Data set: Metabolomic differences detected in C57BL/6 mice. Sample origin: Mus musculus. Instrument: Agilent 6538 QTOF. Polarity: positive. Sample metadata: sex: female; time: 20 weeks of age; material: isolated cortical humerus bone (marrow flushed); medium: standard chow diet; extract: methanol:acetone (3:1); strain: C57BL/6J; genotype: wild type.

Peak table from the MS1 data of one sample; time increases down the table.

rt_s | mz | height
1181 | 150.912 | 1.6e3
1185 | 102.937 | 3.9e3
1185 | 136.057 | 3.9e3
1185 | 285.276 | 2.6e3
1187 | 168.933 | 2.5e3
1187 | 201.883 | 1.8e3
1187 | 305.154 | 1.4e3
1188 | 1221.977 | 2.3e3
1189 | 141.957 | 8.7e3
1189 | 175.915 | 3.4e3
1191 | 142.970 | 2.5e3
1191 | 137.106 | 1.5e3
1191 | 138.101 | 1.5e3
1191 | 148.906 | 1.4e3
1192 | 134.891 | 3.7e3
1193 | 193.923 | 3.3e3
1195 | 217.097 | 3.7e3
1195 | 168.951 | 2.6e3
1195 | 425.210 | 1.4e3
1196 | 130.998 | 3.3e3
1202 | 149.905 | 1.8e3
1202 | 150.912 | 1.7e3
1202 | 279.223 | 1.5e3
1202 | 1543.937 | 1.5e3
1203 | 102.053 | 4.0e3
1203 | 145.925 | 1.5e3
1204 | 125.984 | 2.3e3
1204 | 305.154 | 1.7e3
1204 | 215.119 | 1.4e3
1207 | 120.078 | 1.9e3
1210 | 161.977 | 2.6e3
1211 | 353.263 | 3.2e3
1214 | 267.113 | 1.4e3
1215 | 217.103 | 4.0e3
1215 | 116.973 | 3.7e3
1215 | 111.940 | 2.2e3
1215 | 172.856 | 1.6e3
1216 | 204.889 | 1.7e3
1218 | 138.994 | 3.1e3
1219 | 217.097 | 3.9e3
1221 | 158.972 | 3.3e3
1222 | 116.928 | 4.3e3
1222 | 178.024 | 1.5e3
1222 | 110.056 | 1.5e3
1223 | 285.271 | 2.1e3
1225 | 120.964 | 6.0e3
1227 | 148.906 | 1.7e3
1229 | 116.106 | 1.4e3
1233 | 138.097 | 2.4e3
1236 | 114.955 | 3.9e3
1237 | 141.953 | 6.5e3
1237 | 111.943 | 2.3e3
1237 | 231.905 | 1.4e3
1238 | 143.995 | 1.6e3
1238 | 198.909 | 1.4e3
1240 | 193.928 | 2.6e3
1241 | 130.998 | 3.4e3
1241 | 139.002 | 1.9e3
1242 | 285.271 | 2.5e3
1244 | 160.982 | 1.5e3
1246 | 111.943 | 1.9e3
1248 | 208.906 | 1.7e3
1249 | 125.984 | 1.9e3
1249 | 297.164 | 1.6e3
1249 | 381.291 | 1.5e3
1251 | 240.953 | 1.8e3
1251 | 105.008 | 1.4e3
1252 | 220.932 | 1.8e3
1255 | 100.953 | 7.2e3
1255 | 110.941 | 4.3e3
1256 | 176.926 | 4.3e3
1256 | 231.905 | 1.5e3
1256 | 243.936 | 1.4e3
1259 | 193.923 | 2.6e3
1259 | 174.148 | 2.1e3
1260 | 168.933 | 2.3e3
1260 | 111.943 | 2.0e3
1260 | 138.101 | 1.6e3
1261 | 108.961 | 2.5e3
1261 | 149.042 | 2.3e3
1263 | 121.968 | 1.5e3
1264 | 141.953 | 5.8e3
1264 | 158.972 | 2.8e3
1264 | 126.965 | 1.9e3
1266 | 133.008 | 1.8e3
1267 | 142.974 | 2.3e3
1271 | 217.103 | 4.5e3
1271 | 138.097 | 1.8e3
1271 | 161.981 | 1.6e3
1271 | 156.957 | 1.5e3
1274 | 126.062 | 1.4e3
1275 | 425.210 | 2.1e3
1276 | 158.976 | 2.7e3
1276 | 146.077 | 1.8e3
1278 | 217.097 | 4.0e3
1278 | 413.261 | 3.3e3
1279 | 285.276 | 3.7e3
1279 | 267.261 | 1.4e3
1281 | 257.242 | 4.4e3
1281 | 301.134 | 2.2e3
1282 | 110.056 | 1.5e3
1285 | 143.995 | 1.5e3
1286 | 215.124 | 1.8e3
1286 | 108.957 | 1.5e3
1287 | 142.974 | 2.7e3
1294 | 138.101 | 6.4e3
1297 | 102.951 | 1.9e3
1298 | 100.953 | 6.3e3
1300 | 126.957 | 1.6e3
1302 | 215.119 | 1.9e3
1308 | 100.956 | 6.2e3
1308 | 285.276 | 1.8e3
1308 | 172.089 | 1.4e3
1313 | 200.950 | 1.7e3
1313 | 132.099 | 1.5e3
1319 | 249.904 | 1.8e3
1320 | 164.925 | 1.0e4
1321 | 335.872 | 5.2e3
1321 | 621.746 | 1.9e3
1321 | 650.763 | 1.6e3
1321 | 453.786 | 1.5e3
1321 | 596.724 | 1.4e3
1323 | 478.807 | 2.6e3
1323 | 334.879 | 2.4e3
1323 | 281.839 | 2.2e3
1323 | 447.872 | 1.9e3
1323 | 480.811 | 1.6e3
1323 | 395.830 | 1.6e3
1323 | 623.742 | 1.4e3
1324 | 420.853 | 3.2e3
1324 | 310.855 | 3.1e3
1324 | 165.922 | 3.1e3
1324 | 563.787 | 2.6e3
1324 | 590.809 | 2.4e3
1324 | 393.833 | 2.4e3
1324 | 223.878 | 2.4e3
1324 | 648.760 | 1.7e3
1324 | 252.898 | 1.6e3
1324 | 536.769 | 1.4e3
1324 | 733.737 | 1.4e3
1325 | 250.900 | 5.3e3
1325 | 335.879 | 4.6e3
1325 | 277.917 | 4.3e3
1325 | 308.859 | 4.0e3
1325 | 505.829 | 2.4e3
1325 | 133.072 | 1.7e3
1325 | 368.811 | 1.7e3
1325 | 366.816 | 1.4e3
1327 | 362.890 | 3.0e3
1327 | 337.870 | 2.4e3
1327 | 142.945 | 2.3e3
1327 | 260.925 | 1.9e3
1327 | 283.833 | 1.9e3
1327 | 225.875 | 1.6e3
1328 | 192.941 | 4.8e3
1330 | 172.089 | 2.0e3
1330 | 297.158 | 1.4e3
1331 | 192.155 | 6.7e3
1331 | 158.070 | 2.0e3
1331 | 269.860 | 1.7e3
1331 | 318.884 | 1.5e3
1332 | 215.124 | 3.9e3
1332 | 175.118 | 2.7e3
1332 | 116.106 | 2.6e3
1332 | 386.873 | 1.7e3
1332 | 291.116 | 1.6e3
1334 | 174.143 | 3.8e3
1334 | 173.076 | 1.7e3
1334 | 233.072 | 1.4e3
1335 | 151.121 | 4.1e3
1335 | 338.337 | 2.3e3
1335 | 189.134 | 1.6e3
1335 | 119.123 | 1.5e3
1336 | 437.190 | 9.9e3
1336 | 233.906 | 3.2e3
1336 | 161.106 | 2.8e3
1336 | 333.156 | 1.8e3
1336 | 110.056 | 1.5e3
1336 | 301.895 | 1.5e3
1339 | 453.157 | 2.2e3
1339 | 522.594 | 1.9e3
1339 | 180.147 | 1.7e3
1339 | 658.817 | 1.6e3
1339 | 165.135 | 1.5e3
1339 | 240.230 | 1.4e3
1340 | 176.062 | 3.1e3
1340 | 206.890 | 2.6e3
1340 | 259.108 | 2.6e3
1340 | 208.886 | 1.8e3
1340 | 301.134 | 1.6e3
1340 | 369.252 | 1.4e3
1342 | 311.923 | 2.7e3
1342 | 213.139 | 2.6e3
1342 | 355.279 | 1.7e3
1342 | 412.851 | 1.4e3
1343 | 438.194 | 2.7e3
1343 | 498.899 | 2.6e3
1343 | 175.952 | 2.4e3
1343 | 116.102 | 2.1e3
1343 | 231.053 | 2.1e3
1343 | 369.880 | 2.0e3
1343 | 317.116 | 1.9e3
1343 | 427.839 | 1.5e3
1345 | 550.620 | 4.8e3
1345 | 295.147 | 2.9e3
1345 | 641.825 | 2.2e3
1345 | 341.260 | 1.4e3
1346 | 184.887 | 9.8e3
1346 | 453.164 | 2.0e3
1346 | 421.896 | 2.0e3
1346 | 600.860 | 1.5e3
1346 | 551.346 | 1.4e3
1346 | 668.610 | 1.4e3
1347 | 184.883 | 1.0e4
1347 | 437.867 | 2.9e3
1347 | 522.586 | 2.6e3
1347 | 282.277 | 2.3e3
1347 | 213.144 | 2.3e3
1347 | 744.839 | 1.8e3
1349 | 305.154 | 6.0e3
1349 | 289.119 | 3.3e3
1349 | 153.120 | 2.0e3
1349 | 128.952 | 2.0e3
1350 | 438.187 | 2.8e3
1350 | 702.859 | 2.8e3
1350 | 505.860 | 2.5e3
1350 | 631.802 | 1.4e3
1351 | 269.991 | 1.5e3
1351 | 185.887 | 1.5e3
1351 | 260.942 | 1.4e3
1351 | 191.024 | 1.4e3
1351 | 523.597 | 1.4e3
1353 | 551.624 | 2.4e3
1353 | 332.325 | 2.2e3
1353 | 282.271 | 1.9e3
1353 | 399.305 | 1.9e3
1354 | 573.840 | 2.6e3
1354 | 303.135 | 2.3e3
1354 | 410.854 | 1.9e3
1354 | 149.110 | 1.7e3
1354 | 218.103 | 1.6e3
1355 | 430.382 | 2.0e3
1355 | 761.829 | 1.4e3
1355 | 996.740 | 1.4e3
1357 | 702.850 | 4.7e3
1357 | 268.262 | 2.9e3
1357 | 252.871 | 2.1e3
1357 | 812.830 | 1.8e3
1357 | 329.188 | 1.5e3
1357 | 333.144 | 1.4e3
1358 | 641.833 | 2.7e3
1358 | 777.808 | 2.7e3
1358 | 489.882 | 2.5e3
1358 | 188.141 | 1.6e3
1358 | 903.747 | 1.4e3
1358 | 168.156 | 1.4e3
1360 | 218.915 | 1.0e4
1360 | 285.329 | 4.4e3
1360 | 368.417 | 2.9e3
1360 | 666.831 | 2.6e3
1360 | 273.160 | 1.9e3
1360 | 776.790 | 1.8e3
1360 | 342.862 | 1.5e3
1361 | 540.878 | 7.4e3
1361 | 625.863 | 2.6e3
1361 | 872.811 | 1.7e3
1361 | 303.141 | 1.5e3
1362 | 447.901 | 3.8e3
1362 | 1116.727 | 1.5e3
1364 | 116.106 | 2.2e3
1364 | 298.971 | 2.1e3
1364 | 1049.756 | 1.6e3
1364 | 616.813 | 1.6e3
1364 | 119.123 | 1.4e3
1365 | 693.843 | 3.0e3
1365 | 240.171 | 2.2e3
1365 | 708.810 | 1.9e3
1365 | 369.258 | 1.6e3
1366 | 651.855 | 3.2e3
1366 | 379.913 | 3.2e3
1366 | 242.277 | 1.5e3
1368 | 404.912 | 7.6e3
1368 | 625.854 | 2.8e3
1368 | 478.838 | 2.4e3
1368 | 844.779 | 1.9e3
1368 | 269.991 | 1.5e3
1368 | 980.757 | 1.5e3
1369 | 404.905 | 7.8e3
1369 | 709.819 | 3.0e3
1369 | 818.770 | 2.8e3
1369 | 557.874 | 2.5e3
1369 | 981.763 | 1.9e3
1369 | 141.134 | 1.9e3
1369 | 507.324 | 1.4e3
1370 | 410.854 | 2.9e3
1370 | 777.799 | 2.7e3
1370 | 786.826 | 2.5e3
1370 | 412.851 | 2.0e3
1370 | 505.852 | 1.9e3
1370 | 522.586 | 1.8e3
1372 | 702.859 | 8.9e3
1372 | 540.887 | 8.5e3
1372 | 116.102 | 2.7e3
1372 | 860.750 | 2.3e3
1372 | 153.116 | 1.4e3
1373 | 336.925 | 8.0e3
1373 | 530.855 | 3.4e3
1373 | 394.876 | 2.4e3
1373 | 820.772 | 1.8e3
1373 | 269.985 | 1.5e3
1374 | 761.829 | 2.4e3
1374 | 394.883 | 2.3e3
1374 | 845.790 | 2.2e3
1374 | 913.777 | 2.0e3
1374 | 291.110 | 1.7e3
1374 | 650.852 | 1.7e3
1374 | 326.889 | 1.6e3
1374 | 480.834 | 1.5e3
1374 | 1023.742 | 1.4e3
1376 | 626.838 | 3.2e3
1376 | 682.794 | 2.8e3
1376 | 259.108 | 2.5e3
1376 | 912.764 | 1.7e3
1376 | 829.814 | 1.6e3
1376 | 1158.707 | 1.6e3
1376 | 955.763 | 1.4e3
1376 | 650.861 | 1.4e3
1376 | 204.058 | 1.4e3
1377 | 113.105 | 1.6e3
1377 | 888.756 | 1.4e3
1377 | 1101.759 | 1.4e3
1379 | 744.839 | 5.6e3
1379 | 447.894 | 3.2e3
1379 | 719.843 | 3.1e3
1379 | 802.797 | 2.6e3
1380 | 352.890 | 8.1e3
1380 | 598.842 | 4.1e3
1380 | 546.823 | 2.7e3
1380 | 499.894 | 1.4e3
1381 | 886.760 | 2.5e3
1381 | 462.870 | 2.3e3
1381 | 734.812 | 2.2e3
1381 | 752.785 | 1.9e3
1381 | 228.949 | 1.6e3
1383 | 354.892 | 3.0e3
1383 | 410.847 | 2.7e3
1383 | 548.818 | 1.8e3
1383 | 776.800 | 1.8e3
1383 | 303.135 | 1.7e3
1383 | 928.736 | 1.6e3
1383 | 956.746 | 1.5e3
1384 | 422.875 | 4.1e3
1384 | 298.971 | 2.3e3
1384 | 153.120 | 1.7e3
1384 | 1092.714 | 1.6e3
1384 | 1117.737 | 1.4e3
1387 | 420.882 | 1.1e4
1387 | 666.822 | 3.1e3
1387 | 786.826 | 2.6e3
1387 | 231.058 | 2.1e3
1387 | 387.229 | 1.4e3
1388 | 488.867 | 8.1e3
1388 | 1022.732 | 1.7e3
1388 | 573.849 | 1.4e3
1389 | 750.783 | 3.4e3
1389 | 614.810 | 3.0e3
1389 | 870.783 | 2.9e3
1389 | 160.031 | 2.1e3
1389 | 218.103 | 1.7e3
1389 | 776.790 | 1.7e3
1389 | 412.844 | 1.4e3
1391 | 954.746 | 2.2e3
1391 | 557.874 | 1.4e3
1392 | 437.183 | 3.5e3
1392 | 761.829 | 2.0e3
1392 | 240.171 | 1.6e3
1392 | 199.125 | 1.4e3
1392 | 996.730 | 1.4e3
1394 | 556.848 | 6.6e3
1394 | 228.949 | 2.0e3
1394 | 792.749 | 1.4e3
1395 | 169.168 | 1.8e3
1395 | 317.116 | 1.6e3
1395 | 1048.746 | 1.4e3
1396 | 298.965 | 2.5e3
1396 | 1074.742 | 2.3e3
1396 | 684.795 | 1.8e3
1396 | 1252.700 | 1.5e3
1398 | 213.144 | 2.4e3
1398 | 499.894 | 1.8e3
1398 | 708.800 | 1.6e3
1399 | 1090.718 | 1.9e3
1399 | 159.965 | 1.7e3
1399 | 295.936 | 1.6e3
1400 | 162.996 | 4.2e3
1400 | 228.954 | 2.0e3
1400 | 557.866 | 1.7e3
1400 | 897.799 | 1.7e3
1400 | 829.804 | 1.4e3
1402 | 965.784 | 2.0e3
